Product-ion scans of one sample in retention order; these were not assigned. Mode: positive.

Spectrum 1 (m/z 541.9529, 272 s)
Strong [>25%]: 86.0922,159.0896 | Medium [5-25%]: 120.0764,129.0993,130.0619,136.0744,143.1144,147.1095,170.0564,171.1091,173.1264,181.0585,187.0842,201.1210,219.1468,229.1195,301.1550,367.1439,413.1470 | Weak [<5%]: 84.0377,110.0706,132.0764,160.0906,274.1167,283.1531,284.1035,312.1338,318.1729

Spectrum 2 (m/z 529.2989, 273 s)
Strong [>25%]: 84.0752,86.0926,102.0505,129.0991,186.1225,226.1183 | Medium [5-25%]: 72.0750,84.0397,87.0518,88.0351,120.0773,143.0415,184.0704,185.0526,201.1213,209.0919,213.0490,215.1356,217.0813,233.1470,243.1423,245.0742,285.1890,299.2076,339.2043,356.2271,359.1206,398.2790

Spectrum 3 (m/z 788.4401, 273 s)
Strong [>25%]: 173.0915,243.1330,302.1343,415.2184 | Medium [5-25%]: 86.0919,102.0497,110.0663,120.0775,129.1000,145.0953,159.0900,215.1387,227.1752,230.0706,233.1497,244.1400,274.1397,303.1400,314.1772,326.1741,356.2151,387.2267,388.2246,397.2104,500.3058,528.3005,639.3363,657.3436

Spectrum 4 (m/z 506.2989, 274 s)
Strong [>25%]: 86.0917,155.1148,183.1107,200.1380,228.1337 | Medium [5-25%]: 70.0598,120.0777,141.0989,166.0816,199.1811,201.1420,209.1627,229.1361,279.1745,282.1809,341.2186 | Weak [<5%]: 87.0963,88.0353,110.0687,115.0496,129.1003,138.0874,159.0893,175.0818,210.1644,211.1056,324.1896,402.2419

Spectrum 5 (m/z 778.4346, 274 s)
Strong [>25%]: 136.0719,242.1487,243.1343,295.1641,355.2375 | Medium [5-25%]: 72.0758,86.0908,115.0824,120.0778,129.0973,143.0788,159.0888,185.1635,197.1282,213.1601,214.1552,215.1393,265.1158,272.1208,327.2438,342.2007,360.1958,371.1920,385.2077,406.1998,413.2371,456.2868,484.2732

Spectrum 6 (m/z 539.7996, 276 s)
Strong [>25%]: 72.0755,86.0917,129.0991,212.1018,297.1554,325.1547,325.1891 | Medium [5-25%]: 70.0588,84.0400,84.0759,101.0667,110.0676,118.0830,120.0776,136.0733,143.1163,167.0809,169.0598,184.1052,189.1223,200.1364,213.1050,239.1521,280.1695,298.1599,299.1759,342.2147,453.2482

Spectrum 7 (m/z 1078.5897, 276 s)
Strong [>25%]: 212.1023,325.1549,325.1871,438.2350,453.2445,524.2832,641.3602,642.3682,762.4147 | Medium [5-25%]: 184.1064,242.1508,297.1552,297.1910,326.1586,326.1880,342.2135,410.2429,436.2260,439.2390,454.2475,525.2861,624.3379,643.3694,649.3304,754.4457,763.4106,961.5253 | Weak [<5%]: 425.2452

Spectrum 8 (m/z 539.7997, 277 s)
Strong [>25%]: 86.0916,129.0986,212.1017,297.1556,325.1891 | Medium [5-25%]: 70.0611,72.0761,84.0392,84.0756,110.0697,118.0831,120.0786,136.0703,155.0805,159.0896,184.1069,186.1213,200.1405,213.1051,229.1608,242.1477,280.1696,297.1910,298.1595,299.1723,325.1515,342.2099,453.2464

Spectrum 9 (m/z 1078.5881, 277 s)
Strong [>25%]: 212.1021,325.1878,438.2347,453.2462,641.3643 | Medium [5-25%]: 136.0728,297.1569,297.1933,317.1841,325.1521,326.1528,342.2199,410.2677,439.2390,454.2409,496.2948,507.2600,524.2811,525.2822,624.3455,642.3641,643.3680,649.3406,728.3513,754.4582,762.4162,763.4076,962.5172

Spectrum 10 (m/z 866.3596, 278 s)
Strong [>25%]: 227.1026,539.2502 | Medium [5-25%]: 70.0602,120.0758,166.0811,169.0964,171.1143,199.1047,228.1037,313.1549,328.1099,328.1569,346.1718,374.1735,375.1821,379.1628,397.1756,407.1531,408.1577,425.1653,508.2086,526.2062,527.2034,536.1973,540.2596,554.2099,555.2138 | Weak [<5%]: 522.2392

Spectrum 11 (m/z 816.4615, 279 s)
Strong [>25%]: 159.0907,272.1760,287.1729,297.1540,300.1697,315.1682,410.2392,428.2504,816.4606 | Medium [5-25%]: 86.0912,200.1418,203.1386,255.1501,269.1609,273.1793,340.2371,388.1640,400.2545,414.2129,473.2554,483.2376,501.2471,502.2513,568.3300,569.3124,586.3365,596.3210,614.3297

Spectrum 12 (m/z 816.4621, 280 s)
Strong [>25%]: 86.0903,159.0884,272.1763,273.1781,287.1709,297.1560,300.1709,315.1659,400.2549,428.2483,483.2369,501.2451,586.3364,596.3197,614.3290,816.4602 | Medium [5-25%]: 187.0837,200.1413,202.0810,203.1386,255.1515,269.1623,410.2377,414.2133,473.2540,484.2301,569.3191,727.4097

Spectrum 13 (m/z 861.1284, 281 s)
Strong [>25%]: 70.0606,86.0925,120.0771,130.0615,136.0730,159.0889,861.1237 | Medium [5-25%]: 84.0411,95.0558,101.0650,112.0837,115.0848,120.0423,132.0779,141.0990,160.0960,169.0947,170.0582,187.0904,191.1173,225.1666,230.1300,308.1398,325.1656,832.8564,854.1360,854.3757,856.1133

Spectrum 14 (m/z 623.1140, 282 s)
Strong [>25%]: 86.0915,110.0673,129.0982,229.1521,235.1056,393.9745,477.9927,540.0076,558.0176 | Medium [5-25%]: 70.0601,120.0766,178.1269,201.1203,203.1057,226.1163,227.1211,229.1111,455.9855

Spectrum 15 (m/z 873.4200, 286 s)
Strong [>25%]: 86.0917,231.0603,388.0991,473.1891,501.1865,572.2207,573.2206,643.2585 | Medium [5-25%]: 70.0597,130.0473,157.1292,158.0415,185.1234,203.0658,231.1692,232.0606,256.1630,273.0730,316.1492,360.1038,370.0918,389.1023,455.1754,502.1846,503.1904,574.2282,644.2670 | Weak [<5%]: 159.0857

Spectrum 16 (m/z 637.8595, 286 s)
Strong [>25%]: 86.0921,120.0767,219.1470,247.1430 | Medium [5-25%]: 72.0760,110.0682,118.0839,121.0834,129.1006,200.1395,214.1207,215.1386,220.1493,226.0796,233.1700,243.1362,244.0912,248.1454,261.1563,295.1470,343.1606,357.1731,368.1897,411.2242,460.2505,544.3112,558.2850,573.3330

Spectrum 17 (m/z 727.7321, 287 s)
Strong [>25%]: 86.0920,120.0777,187.1431 | Medium [5-25%]: 101.0680,129.0993,136.0736,142.1210,143.1166,173.0532,177.1008,188.1477,215.1378,230.0760,242.1494,262.1190,265.1189,293.1132,330.1703,349.1508,377.1448,389.2191,436.7737 | Weak [<5%]: 70.0593,229.1197,292.1656,375.2005,484.3289,641.3776

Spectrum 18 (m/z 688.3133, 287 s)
Strong [>25%]: 104.0490,159.0896,240.0972,301.1549 | Medium [5-25%]: 86.0915,120.0781,129.0615,130.0632,132.0787,144.0755,160.0918,167.0812,187.0854,241.1039,273.1596,290.1314,291.1380,295.1383,302.1600,318.1266,318.1836,371.1378,529.2233,530.2225,557.2189,558.2169 | Weak [<5%]: 212.1040,343.1417

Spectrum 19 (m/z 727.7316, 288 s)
Strong [>25%]: 86.0915,120.0774,187.1429 | Medium [5-25%]: 70.0593,101.0667,129.0983,136.0723,143.1163,173.0549,188.1460,203.0654,212.1022,215.1387,229.1558,230.0760,233.1259,249.1600,261.1245,262.1205,293.1135,316.1509,349.1526,377.1454,389.2208,490.2302,523.3229 | Weak [<5%]: 142.1176,436.7738

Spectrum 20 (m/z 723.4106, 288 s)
Strong [>25%]: 86.0915,187.1425,212.1025,316.1504 | Medium [5-25%]: 70.0590,72.0751,84.0752,101.0671,120.0776,129.0995,136.0734,143.1168,188.1450,203.0656,215.1368,229.1537,230.0758,280.1664,293.1137,299.1724,325.1893,349.1539,377.1463,425.7757,523.3250,556.7877,612.4248,622.3897

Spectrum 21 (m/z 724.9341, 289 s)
Strong [>25%]: 86.0922,120.0779,187.1434,212.1017,229.1537,316.1508,523.3225 | Medium [5-25%]: 70.0589,84.0755,101.0658,129.0990,136.0730,155.0786,203.0616,215.1373,216.1296,230.0764,288.1516,325.1860,377.1496,425.7773,426.2756,507.3314,524.3282,525.3353,622.3923,691.4185,693.4275

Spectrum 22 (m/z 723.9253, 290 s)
Strong [>25%]: 86.0921,120.0772,187.1433,229.1544,316.1521,523.3247 | Medium [5-25%]: 70.0603,129.0995,136.0738,141.0978,159.0884,167.0778,169.0958,173.0528,175.0689,197.1269,203.0643,212.1010,215.1364,299.1757,308.1978,325.1881,377.1445,425.7740,426.2707,525.3375,604.3811,622.3982

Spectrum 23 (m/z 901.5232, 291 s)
Strong [>25%]: 215.1375,243.1351,268.1644,302.1351,314.1704,387.2235,415.2192,528.3031 | Medium [5-25%]: 86.0927,173.0927,187.1452,197.1275,201.0861,227.1764,286.1746,356.2217,388.2281,397.2087,399.2595,416.2231,483.2888,500.3078,510.2909,511.3024,529.3045,613.3938,641.3884,657.3499

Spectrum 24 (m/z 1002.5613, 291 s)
Strong [>25%]: 159.0899,272.1763,373.1880,669.3365,687.3469,782.4188 | Medium [5-25%]: 160.0919,187.1038,201.1266,297.1565,300.1694,315.1651,357.1958,374.1867,410.2407,428.2506,430.2075,473.2581,486.2665,501.2558,543.2954,600.3266,670.3434,688.3447,783.4251,800.4293,817.4720,913.5015

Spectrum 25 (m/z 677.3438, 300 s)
Strong [>25%]: 120.0773,174.0859,202.0806,349.1506 | Medium [5-25%]: 72.0758,86.0928,112.0811,115.0455,121.0804,129.0628,157.0583,184.0699,207.1109,214.0966,219.1496,230.0800,235.1046,271.1787,272.1038,288.2023,304.1293,329.1466,331.1413,343.1627,350.1538,417.2472,564.3143,565.3187

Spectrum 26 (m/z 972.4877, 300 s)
Strong [>25%]: 388.0984,501.1823,547.2881,572.2224,573.2213,643.2596 | Medium [5-25%]: 86.0917,120.0774,169.0948,169.1314,217.1511,227.1751,231.0616,256.1635,316.1675,324.2305,365.2174,379.2014,389.1007,431.2002,473.1903,474.1924,502.1867,548.2952,644.2592,645.2700,743.3956,756.3403

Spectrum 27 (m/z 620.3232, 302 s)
Strong [>25%]: 86.0930,110.0657,120.0754,121.0790,159.0866,199.1743,207.1138,230.0754,263.1221,415.9570,477.9971,540.0077,558.0154

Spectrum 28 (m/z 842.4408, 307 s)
Strong [>25%]: 120.0773,165.1009,276.1351,389.2190 | Medium [5-25%]: 86.0923,121.0808,129.0990,166.0852,185.0905,214.1538,216.0960,231.1079,233.1674,242.1479,248.1417,259.1067,259.1412,277.1395,279.1729,364.1542,370.1762,390.2169,429.2037,498.2656,613.2954,726.3758,839.4607 | Weak [<5%]: 201.1243

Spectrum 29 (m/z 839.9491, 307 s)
Strong [>25%]: 120.0776,165.0997,276.1349,389.2197 | Medium [5-25%]: 86.0930,121.0811,129.0990,166.0845,205.0921,233.1634,240.1355,248.1372,259.1055,261.1617,277.1339,279.1714,344.2002,364.1563,370.1744,372.1920,429.2164,470.2997,498.2696,536.2862,613.2919,647.3107,700.3180,757.3490

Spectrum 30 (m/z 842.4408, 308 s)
Strong [>25%]: 120.0770,165.0997,276.1335 | Medium [5-25%]: 84.0758,86.0915,101.0670,121.0799,129.1002,214.1520,233.1648,242.1112,248.1389,259.1100,261.1620,274.1205,277.1391,279.1720,370.1756,389.2199,429.2104,498.2710,613.2919,726.3772,839.4659 | Weak [<5%]: 249.1401,292.1353,344.1967,595.2812

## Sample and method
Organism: Homo sapiens
Acquired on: maXis
Method: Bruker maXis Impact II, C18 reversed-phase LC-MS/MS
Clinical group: cystic fibrosis
Material: sputum
Extract: ethyl acetate and methanol
Study: Longitudinal CF Sputum Samples
Tags: Cystic Fibrosis
MassIVE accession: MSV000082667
